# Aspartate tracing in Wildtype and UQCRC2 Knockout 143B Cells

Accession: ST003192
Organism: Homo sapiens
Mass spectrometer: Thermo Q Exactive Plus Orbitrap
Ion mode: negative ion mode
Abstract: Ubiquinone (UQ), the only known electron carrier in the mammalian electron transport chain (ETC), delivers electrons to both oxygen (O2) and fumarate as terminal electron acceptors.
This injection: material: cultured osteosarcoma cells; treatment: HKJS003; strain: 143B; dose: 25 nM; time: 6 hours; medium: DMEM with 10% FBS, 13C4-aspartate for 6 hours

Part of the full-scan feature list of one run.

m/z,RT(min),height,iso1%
115.075,11.35,1.7e6,-
128.034,11.35,5.6e5,-
115.039,11.35,2.4e5,-
191.019,11.38,6.0e6,-
111.007,11.38,9.5e5,8
195.032,11.38,7.9e5,4
101.059,11.38,2.9e5,-
121.028,11.40,9.2e5,-
121.039,11.40,3.2e5,8
93.033,11.43,2.9e6,-
130.086,11.45,6.7e5,-
166.053,11.45,6.2e5,-
128.034,11.45,5.7e5,-
143.106,11.52,1.2e6,-
94.979,11.52,1.1e6,-
78.958,11.52,1.0e6,-
121.028,11.52,8.9e5,-
130.086,11.57,6.4e5,-
116.070,11.57,3.1e5,-
106.040,11.60,8.8e5,-
166.053,11.60,6.4e5,-
107.035,11.60,2.8e5,-
166.053,11.67,6.8e5,-
117.927,11.67,2.7e5,-
128.034,11.70,6.2e5,-
101.059,11.72,2.7e5,-
96.968,11.74,1.1e6,-
106.040,11.77,4.8e5,-
117.018,11.79,7.1e5,6
128.034,11.79,5.9e5,-
117.927,11.84,2.9e5,-
130.086,11.87,6.3e5,-
101.059,11.89,2.7e5,-
116.070,11.99,3.0e5,-
93.033,12.04,2.7e6,-
166.053,12.04,7.0e5,-
93.033,12.18,2.6e6,-
78.958,12.18,7.6e5,-
121.039,12.21,3.0e5,7
128.034,12.23,5.9e5,-
